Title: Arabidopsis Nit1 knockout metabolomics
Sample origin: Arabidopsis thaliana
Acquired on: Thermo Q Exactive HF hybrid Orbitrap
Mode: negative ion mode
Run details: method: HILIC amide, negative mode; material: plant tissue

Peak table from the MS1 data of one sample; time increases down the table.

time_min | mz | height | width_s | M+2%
7.40 | 142.0499 | 1.6e6 | 2 | -
7.40 | 315.0725 | 1.4e6 | 3 | -
7.40 | 214.0718 | 6.0e5 | 3 | -
7.41 | 101.0232 | 3.8e6 | 7 | -
7.41 | 149.0446 | 2.1e6 | 12 | -
7.41 | 142.9976 | 2.1e6 | 27 | -
7.41 | 91.0024 | 1.6e6 | 1 | -
7.41 | 85.0282 | 1.3e6 | 9 | -
7.41 | 322.1146 | 1.3e6 | 2 | -
7.41 | 100.9324 | 1.2e6 | 8 | -
7.41 | 163.0240 | 1.1e6 | 15 | -
7.41 | 233.0302 | 8.3e5 | 3 | -
7.41 | 323.0796 | 7.9e5 | 2 | -
7.41 | 90.0265 | 7.5e5 | 11 | -
7.41 | 154.9977 | 7.2e5 | 14 | -
7.41 | 424.1830 | 6.2e5 | 8 | -
7.41 | 370.0638 | 6.1e5 | 7 | -
7.41 | 367.1054 | 5.3e5 | 12 | -
7.41 | 383.0655 | 4.4e5 | 10 | -
7.41 | 134.0529 | 4.3e5 | 17 | -
7.41 | 299.0985 | 3.7e5 | 11 | -
7.41 | 223.0246 | 3.2e5 | 4 | -
7.41 | 60.5126 | 2.9e5 | 11 | -
7.41 | 179.0460 | 3.2e5 | 7 | -
7.43 | 91.0024 | 1.5e6 | 1 | -
7.44 | 203.0556 | 3.9e6 | 2 | -
7.44 | 356.1216 | 4.0e5 | 2 | -
7.44 | 213.0877 | 3.2e5 | 3 | -
7.44 | 83.0126 | 2.8e5 | 13 | -
7.44 | 95.0126 | 7.4e5 | 8 | -
7.44 | 368.1201 | 4.9e5 | 14 | -
7.44 | 353.0729 | 3.8e5 | 10 | -
7.46 | 101.0232 | 4.4e6 | 5 | -
7.46 | 131.0339 | 2.3e6 | 11 | -
7.46 | 340.1251 | 1.8e6 | 3 | -
7.46 | 87.0075 | 1.6e6 | 12 | -
7.46 | 226.0647 | 7.1e5 | 11 | -
7.46 | 125.0233 | 5.3e5 | 10 | -
7.46 | 72.0159 | 3.3e5 | 10 | -
7.46 | 61.9851 | 3.1e5 | 7 | -
7.47 | 91.0024 | 1.7e6 | 6 | -
7.47 | 373.1179 | 1.7e6 | 6 | -
7.47 | 95.0126 | 6.3e5 | 3 | -
7.47 | 160.0066 | 4.2e5 | 3 | -
7.47 | 340.0709 | 3.9e5 | 2 | -
7.48 | 61.9785 | 3.1e5 | 3 | -
7.49 | 313.1144 | 2.8e6 | 15 | -
7.49 | 129.9747 | 7.2e5 | 17 | -
7.49 | 195.0500 | 2.8e5 | 5 | -
7.50 | 341.1091 | 1.0e6 | 4 | -
7.51 | 193.0534 | 2.2e6 | 6 | -
7.51 | 129.0182 | 1.4e6 | 11 | -
7.51 | 358.0995 | 1.4e6 | 3 | -
7.51 | 146.9650 | 1.3e6 | 6 | -
7.51 | 330.1044 | 6.4e5 | 4 | -
7.51 | 256.0594 | 2.9e5 | 2 | -
7.51 | 208.9855 | 2.8e5 | 2 | -
7.52 | 191.0191 | 1.5e6 | 8 | -
7.52 | 236.0047 | 1.4e6 | 4 | -
7.52 | 283.0785 | 1.2e6 | 6 | -
7.52 | 100.9324 | 1.1e6 | 6 | -
7.52 | 202.0716 | 1.1e6 | 7 | -
7.52 | 534.0187 | 7.0e5 | 3 | -
7.52 | 513.2095 | 6.1e5 | 3 | -
7.52 | 144.0768 | 5.0e5 | 3 | -
7.52 | 350.0731 | 4.7e5 | 4 | -
7.52 | 165.0396 | 4.5e5 | 3 | -
7.52 | 299.0775 | 3.4e5 | 3 | -
7.52 | 115.9196 | 3.2e5 | 15 | -
7.53 | 226.9962 | 2.7e6 | 3 | 35
7.53 | 223.0245 | 1.1e6 | 2 | -
7.53 | 501.1620 | 1.0e6 | 2 | -
7.53 | 175.0604 | 8.0e5 | 4 | -
7.53 | 303.0359 | 7.9e5 | 3 | -
7.53 | 88.9868 | 5.8e5 | 2 | -
7.53 | 518.0447 | 5.6e5 | 3 | 8
7.53 | 159.0654 | 5.1e5 | 2 | -
7.53 | 207.0292 | 4.0e5 | 2 | -
7.53 | 231.9315 | 3.9e5 | 2 | -
7.53 | 103.0025 | 3.8e5 | 3 | -
7.53 | 319.0308 | 3.8e5 | 2 | -
7.53 | 241.0466 | 3.6e5 | 1 | -
7.53 | 352.1404 | 3.5e5 | 2 | -
7.53 | 144.9225 | 3.2e5 | 15 | -
7.53 | 116.9274 | 2.9e5 | 3 | -
7.55 | 272.0626 | 1.9e6 | 3 | -
7.55 | 245.0434 | 5.0e5 | 3 | -
7.55 | 352.1255 | 3.7e5 | 4 | -
7.56 | 160.0607 | 1.4e6 | 6 | -
7.56 | 364.0891 | 2.9e5 | 2 | -
7.56 | 115.0025 | 2.9e6 | 2 | -
7.56 | 91.0025 | 1.6e6 | 4 | -
7.56 | 341.0728 | 1.3e6 | 2 | -
7.56 | 325.0777 | 7.2e5 | 2 | -
7.56 | 122.0237 | 7.0e5 | 2 | -
7.56 | 172.0608 | 6.8e5 | 7 | -
7.56 | 238.0356 | 6.8e5 | 2 | -
7.56 | 320.0625 | 4.0e5 | 2 | -
7.56 | 135.0174 | 3.0e5 | 1 | -
7.57 | 71.0125 | 1.6e6 | 2 | -
7.57 | 234.0230 | 9.6e5 | 3 | -
7.57 | 323.0623 | 4.4e5 | 2 | -
7.57 | 302.0520 | 3.2e5 | 2 | -
7.59 | 133.0656 | 9.4e5 | 2 | -
7.59 | 296.1353 | 7.0e5 | 3 | -
7.59 | 120.0371 | 3.0e5 | 2 | -
7.60 | 248.9605 | 1.2e6 | 3 | -
7.60 | 184.0584 | 3.6e5 | 2 | -
7.60 | 384.9356 | 3.3e5 | 3 | -
7.61 | 278.0318 | 1.7e6 | 5 | -
7.61 | 316.9481 | 7.6e5 | 3 | -
7.61 | 572.0165 | 4.4e5 | 4 | -
7.61 | 384.0795 | 3.7e5 | 3 | -
7.61 | 346.0193 | 3.4e5 | 6 | -
7.61 | 125.0233 | 3.3e5 | 3 | -
7.62 | 181.0711 | 3.4e6 | 3 | -
7.62 | 297.1192 | 3.0e6 | 3 | -
7.62 | 196.0222 | 1.4e6 | 3 | -
7.62 | 180.9723 | 8.4e5 | 3 | -
7.62 | 231.0484 | 5.8e5 | 3 | -
7.62 | 222.9833 | 4.2e5 | 2 | -
7.62 | 177.0760 | 3.5e5 | 5 | -
7.62 | 143.0340 | 4.4e6 | 3 | -
7.62 | 131.0339 | 2.8e6 | 6 | -
7.62 | 309.1127 | 2.8e6 | 6 | -
7.62 | 504.0291 | 2.7e6 | 4 | 13
7.62 | 211.0473 | 1.5e6 | 6 | -
7.62 | 99.0076 | 1.0e6 | 6 | -
7.62 | 243.0122 | 9.4e5 | 4 | -
7.62 | 304.0677 | 9.1e5 | 6 | -
7.62 | 116.0706 | 8.9e5 | 8 | -
7.62 | 439.0401 | 6.9e5 | 5 | -
7.62 | 95.0126 | 6.2e5 | 3 | -
7.62 | 390.0538 | 5.4e5 | 5 | -
7.62 | 341.1090 | 4.7e5 | 3 | -
7.62 | 294.1196 | 4.5e5 | 2 | -
7.62 | 293.1244 | 3.5e5 | 5 | -
7.62 | 174.9674 | 3.5e5 | 3 | -
7.62 | 109.0102 | 3.5e5 | 6 | -
7.62 | 490.0132 | 3.4e5 | 4 | -
7.63 | 323.1350 | 4.1e6 | 6 | -
7.63 | 209.0663 | 3.4e6 | 4 | -
7.63 | 168.0327 | 2.8e6 | 4 | -
7.63 | 285.0830 | 1.7e6 | 2 | -
7.63 | 146.0448 | 1.6e6 | 6 | -
7.63 | 321.0805 | 1.2e6 | 2 | -
7.63 | 326.1096 | 1.1e6 | 3 | -
7.63 | 313.1304 | 8.1e5 | 3 | -
7.63 | 73.0281 | 5.6e5 | 4 | -
7.63 | 125.0233 | 4.4e5 | 2 | -
7.63 | 300.0704 | 3.8e5 | 4 | -
7.63 | 373.1371 | 3.5e5 | 3 | -
7.63 | 277.0544 | 3.3e5 | 2 | -
7.63 | 255.0724 | 3.1e5 | 2 | -
7.63 | 253.0565 | 2.9e5 | 2 | -
7.64 | 223.0281 | 4.4e5 | 4 | -
7.64 | 133.0656 | 1.8e6 | 4 | -
7.64 | 175.0673 | 1.5e6 | 2 | -
7.64 | 447.1724 | 1.3e6 | 5 | -
7.64 | 341.0727 | 1.2e6 | 3 | -
7.64 | 114.0549 | 5.4e5 | 6 | -
7.64 | 426.1622 | 3.2e5 | 4 | -
7.64 | 347.0602 | 2.9e5 | 3 | -
7.65 | 438.0360 | 3.4e6 | 6 | -
7.65 | 422.0260 | 3.0e6 | 6 | -
7.65 | 172.0972 | 2.4e6 | 4 | -
7.65 | 106.9796 | 1.9e6 | 6 | -
7.65 | 189.0763 | 1.0e6 | 3 | -
7.65 | 212.0395 | 1.0e6 | 6 | -
7.65 | 167.0201 | 8.2e5 | 3 | -
7.65 | 221.0487 | 7.6e5 | 6 | -
7.65 | 357.0829 | 6.3e5 | 3 | -
7.65 | 334.1148 | 5.9e5 | 3 | -
7.65 | 72.9918 | 5.7e5 | 3 | -
7.65 | 339.0936 | 5.2e5 | 3 | -
7.65 | 174.3895 | 4.3e5 | 3 | -
7.65 | 100.0392 | 4.2e5 | 3 | -
7.65 | 175.6617 | 4.0e5 | 3 | -
7.65 | 376.0380 | 3.7e5 | 4 | -
7.65 | 79.9561 | 2.8e5 | 4 | -
7.66 | 182.9904 | 1.2e6 | 5 | -
7.66 | 361.0678 | 4.4e5 | 3 | -
7.67 | 173.0085 | 4.7e6 | 3 | 9
7.67 | 87.0075 | 3.6e6 | 4 | -
7.67 | 129.0183 | 3.0e6 | 3 | -
7.67 | 122.0236 | 2.6e6 | 3 | -
7.67 | 142.0499 | 2.0e6 | 3 | -
7.67 | 295.0672 | 1.6e6 | 3 | -
7.67 | 355.0886 | 8.2e5 | 3 | -
7.67 | 173.0447 | 7.9e5 | 7 | -
7.67 | 111.0076 | 6.1e5 | 3 | -
7.67 | 132.5924 | 5.4e5 | 2 | -
7.67 | 158.0816 | 4.9e5 | 3 | -
7.67 | 207.0332 | 4.9e5 | 4 | -
7.67 | 133.4356 | 4.6e5 | 2 | -
7.67 | 364.0889 | 4.0e5 | 2 | -
7.67 | 187.0719 | 3.4e5 | 5 | -
7.67 | 216.0510 | 3.3e5 | 3 | -
7.67 | 131.1584 | 3.2e5 | 5 | -
7.67 | 101.0232 | 4.6e6 | 3 | -
7.67 | 238.0356 | 3.1e6 | 3 | -
7.67 | 351.0572 | 1.7e6 | 3 | -
7.67 | 145.0132 | 1.7e6 | 3 | -
7.67 | 195.0328 | 1.4e6 | 5 | -
7.67 | 193.0711 | 1.4e6 | 4 | -
7.67 | 85.0282 | 1.3e6 | 6 | -
7.67 | 219.0509 | 9.3e5 | 3 | -
7.67 | 193.0348 | 8.8e5 | 5 | -
7.67 | 144.0294 | 8.3e5 | 6 | -
7.67 | 174.0163 | 8.2e5 | 5 | -
7.67 | 499.1674 | 4.5e5 | 2 | -
7.67 | 424.0214 | 4.2e5 | 6 | -
7.67 | 238.0206 | 4.0e5 | 3 | -
7.67 | 216.0875 | 3.9e5 | 3 | -
7.67 | 144.0655 | 3.7e5 | 3 | -
7.67 | 160.0244 | 3.7e5 | 2 | -
7.67 | 126.0186 | 3.5e5 | 5 | -
7.67 | 501.1258 | 3.5e5 | 2 | -
7.67 | 223.0456 | 3.5e5 | 3 | -
7.67 | 334.0781 | 3.3e5 | 2 | -
7.67 | 134.9068 | 3.3e5 | 3 | -
7.67 | 320.0625 | 3.2e5 | 3 | -
7.68 | 185.0214 | 1.9e6 | 3 | -
7.68 | 242.0517 | 1.7e6 | 2 | -
7.68 | 360.1142 | 1.5e6 | 2 | -
7.68 | 72.9918 | 1.2e6 | 4 | -
7.68 | 239.0594 | 6.3e5 | 4 | -
7.68 | 510.1921 | 5.8e5 | 3 | -
7.68 | 165.0396 | 5.2e5 | 5 | -
7.68 | 189.0592 | 4.1e5 | 4 | -
7.68 | 221.0664 | 3.8e5 | 3 | -
7.68 | 202.0176 | 3.6e5 | 6 | -
7.68 | 361.0546 | 3.3e5 | 2 | -
7.68 | 194.0486 | 3.1e5 | 3 | -
7.68 | 159.0291 | 2.8e5 | 3 | -
7.69 | 359.1199 | 3.2e6 | 3 | -
7.69 | 245.0433 | 1.2e6 | 3 | -
7.69 | 351.1564 | 9.6e5 | 7 | -
7.69 | 299.0985 | 7.4e5 | 8 | -
7.69 | 163.0240 | 6.7e5 | 7 | -
7.69 | 389.1305 | 5.8e5 | 3 | -
7.69 | 315.0936 | 5.3e5 | 3 | -
7.69 | 254.0154 | 3.8e5 | 3 | -
7.69 | 201.0877 | 3.3e5 | 3 | -
7.69 | 272.0626 | 4.7e6 | 3 | -
7.69 | 162.0399 | 4.1e6 | 2 | -
7.69 | 209.0663 | 3.6e6 | 4 | -
7.69 | 467.1675 | 3.2e6 | 3 | -
7.69 | 233.0798 | 2.3e6 | 2 | -
7.69 | 302.0731 | 1.3e6 | 2 | -
7.69 | 177.0398 | 1.1e6 | 7 | -
7.69 | 146.9650 | 1.0e6 | 2 | -
7.69 | 217.9916 | 8.8e5 | 6 | -
7.69 | 247.0403 | 4.7e5 | 2 | -
7.69 | 372.1150 | 4.6e5 | 2 | -
7.69 | 255.0723 | 4.5e5 | 4 | -
7.69 | 321.0825 | 3.9e5 | 3 | -
7.69 | 489.1492 | 3.2e5 | 3 | -
7.69 | 132.0292 | 2.8e5 | 4 | -
7.70 | 231.0622 | 3.6e5 | 2 | -
7.71 | 132.9863 | 1.1e6 | 5 | -
7.71 | 267.0546 | 3.2e5 | 3 | -
7.72 | 309.1194 | 2.8e6 | 4 | -
7.72 | 382.1008 | 1.5e6 | 2 | -
7.72 | 186.0402 | 6.9e5 | 2 | -
7.72 | 237.0437 | 5.7e5 | 5 | -
7.72 | 298.0682 | 3.8e5 | 5 | -
7.72 | 132.0657 | 1.3e6 | 4 | -
7.73 | 103.0025 | 7.6e5 | 2 | -
7.73 | 202.0716 | 7.3e5 | 2 | -
7.74 | 132.9836 | 5.9e5 | 3 | -
7.74 | 289.0180 | 4.1e5 | 5 | -
7.75 | 101.0232 | 9.1e5 | 7 | -
7.75 | 260.0237 | 7.8e5 | 2 | -
7.75 | 133.0083 | 6.9e5 | 10 | -
7.75 | 203.0669 | 6.7e5 | 2 | -
7.76 | 154.9977 | 1.2e6 | 3 | -
7.76 | 215.0194 | 8.4e5 | 3 | -
7.76 | 132.0291 | 5.4e5 | 1 | -
7.76 | 277.0203 | 4.8e5 | 3 | -
7.76 | 259.0098 | 4.5e5 | 3 | -
7.76 | 295.0308 | 3.0e5 | 3 | -
7.76 | 91.0024 | 2.0e6 | 17 | -
7.76 | 175.0353 | 1.3e6 | 2 | -
7.76 | 103.0025 | 1.1e6 | 2 | -
7.76 | 105.0182 | 7.7e5 | 3 | -
7.76 | 152.9949 | 3.3e5 | 2 | -
7.79 | 88.0391 | 1.5e6 | 1 | -
7.79 | 159.0402 | 6.5e5 | 2 | -
7.79 | 433.0604 | 4.3e5 | 3 | -
7.80 | 380.0839 | 7.4e5 | 2 | -
7.80 | 349.0892 | 7.2e5 | 2 | -
7.80 | 411.0785 | 7.1e5 | 3 | -
7.80 | 250.0722 | 3.7e5 | 2 | -
7.80 | 294.0624 | 3.4e5 | 2 | -
7.80 | 324.0939 | 2.8e5 | 2 | -
7.80 | 61.9870 | 3.5e6 | 3 | -
7.81 | 132.9841 | 5.4e5 | 4 | -
7.81 | 252.0549 | 3.0e5 | 2 | -
7.83 | 287.0346 | 1.6e6 | 2 | -
7.83 | 89.0232 | 1.1e6 | 5 | -
7.83 | 162.0221 | 9.1e5 | 1 | -
7.83 | 261.0731 | 6.2e5 | 2 | -
7.83 | 247.0572 | 3.4e5 | 2 | -
7.84 | 343.1248 | 1.2e6 | 3 | -
7.84 | 297.1193 | 7.0e5 | 3 | -
7.84 | 360.1151 | 5.3e5 | 4 | -
7.84 | 329.1092 | 3.1e5 | 3 | -
7.84 | 119.0339 | 1.5e6 | 5 | -
7.85 | 133.0493 | 1.1e6 | 1 | -
7.85 | 254.0671 | 3.7e5 | 2 | -
7.86 | 191.0555 | 2.7e6 | 5 | -
7.86 | 115.0389 | 4.3e5 | 2 | -
7.86 | 159.0767 | 3.1e5 | 2 | -
7.86 | 282.0291 | 2.8e5 | 2 | -
7.88 | 133.0494 | 2.9e6 | 3 | -
7.88 | 173.0084 | 1.4e6 | 2 | -
7.88 | 111.0076 | 2.9e5 | 3 | -
7.88 | 174.0401 | 2.2e6 | 4 | -
7.88 | 353.0995 | 6.2e5 | 2 | -
7.88 | 506.1521 | 3.6e5 | 3 | -
7.89 | 341.0913 | 3.6e5 | 15 | -
7.90 | 61.9870 | 3.7e6 | 6 | -
7.90 | 337.0780 | 1.0e6 | 2 | -
7.90 | 115.0389 | 5.3e5 | 3 | -
7.90 | 245.1143 | 4.2e5 | 2 | -
7.90 | 210.9914 | 2.9e5 | 2 | -
7.91 | 201.0513 | 3.0e5 | 3 | -
7.91 | 155.0453 | 4.5e5 | 2 | -
7.92 | 132.0657 | 3.1e5 | 3 | -
7.94 | 343.1247 | 5.2e5 | 4 | -
7.95 | 159.0766 | 2.5e6 | 3 | -
7.95 | 144.0293 | 1.0e6 | 4 | -
7.95 | 427.1267 | 3.6e5 | 3 | -
7.95 | 373.0998 | 3.5e5 | 4 | -
7.96 | 252.0548 | 2.4e6 | 2 | -
7.96 | 294.0446 | 7.8e5 | 8 | -
7.96 | 85.0281 | 4.6e5 | 3 | -
7.96 | 329.0879 | 4.0e5 | 2 | -
7.96 | 360.1146 | 3.1e5 | 4 | -
7.96 | 385.0448 | 2.8e5 | 4 | -
7.97 | 419.1410 | 3.2e6 | 4 | 3
7.97 | 239.0593 | 1.9e6 | 4 | -
7.97 | 246.0078 | 1.9e6 | 2 | -
7.97 | 101.0232 | 9.3e5 | 12 | -
7.97 | 359.1198 | 8.0e5 | 4 | -
7.97 | 249.0616 | 7.6e5 | 5 | -
7.97 | 193.0712 | 7.0e5 | 4 | -
7.97 | 205.0713 | 6.7e5 | 7 | -
7.97 | 375.1145 | 6.6e5 | 4 | -
7.97 | 221.0664 | 5.5e5 | 3 | -
7.97 | 105.0181 | 5.3e5 | 4 | -
7.97 | 345.1038 | 5.2e5 | 4 | -
7.97 | 339.0741 | 4.7e5 | 3 | -
7.97 | 261.0188 | 4.5e5 | 2 | -
7.97 | 113.0232 | 4.4e5 | 4 | -
7.97 | 154.9976 | 3.7e5 | 2 | -
7.97 | 475.1307 | 3.2e5 | 2 | -
7.97 | 513.1726 | 2.8e5 | 2 | -
7.97 | 163.0603 | 4.2e6 | 3 | -
7.97 | 91.0024 | 2.1e6 | 3 | -
7.97 | 71.0125 | 1.8e6 | 4 | -
7.97 | 277.0546 | 4.7e5 | 8 | -
7.97 | 146.9650 | 4.5e5 | 6 | -
7.98 | 287.0523 | 2.8e6 | 2 | -
7.98 | 89.0232 | 2.5e6 | 4 | -
7.98 | 188.0558 | 1.9e6 | 4 | -
7.98 | 91.0580 | 1.1e6 | 4 | -
7.98 | 117.0182 | 1.1e6 | 4 | -
7.98 | 111.0188 | 8.3e5 | 2 | -
7.98 | 417.0793 | 7.1e5 | 2 | -
7.98 | 158.0451 | 7.1e5 | 4 | -
7.98 | 389.1303 | 5.2e5 | 6 | -
7.98 | 85.0282 | 4.1e5 | 5 | -
7.98 | 202.0717 | 4.0e5 | 3 | -
7.98 | 313.0789 | 3.3e5 | 3 | -
7.98 | 310.0185 | 2.9e5 | 10 | -
7.98 | 215.1147 | 2.8e5 | 2 | -
7.99 | 167.0450 | 5.4e5 | 4 | -
7.99 | 232.0825 | 4.9e5 | 1 | -
7.99 | 245.0303 | 3.2e5 | 9 | -
8.00 | 303.0723 | 5.9e5 | 2 | -
8.00 | 159.0291 | 3.1e5 | 3 | -
8.01 | 160.0606 | 1.4e6 | 3 | -
8.01 | 154.9646 | 2.9e5 | 2 | -
8.01 | 215.0230 | 2.8e5 | 3 | -
8.01 | 131.0452 | 6.3e5 | 2 | -
8.01 | 174.0512 | 6.1e5 | 2 | -
8.02 | 209.0087 | 4.1e5 | 4 | -
8.03 | 88.0392 | 2.7e6 | 4 | -
8.03 | 75.0074 | 4.3e5 | 8 | -
8.04 | 132.9859 | 6.4e5 | 2 | -
8.05 | 346.0993 | 2.7e6 | 3 | -
8.05 | 493.1780 | 1.4e6 | 3 | -
8.05 | 129.0183 | 1.3e6 | 8 | -
8.05 | 159.0767 | 1.0e6 | 3 | -
8.05 | 273.1095 | 8.5e5 | 2 | -
8.05 | 146.0813 | 7.3e5 | 3 | -
8.05 | 307.0674 | 5.9e5 | 3 | -
8.05 | 110.9840 | 5.9e5 | 1 | -
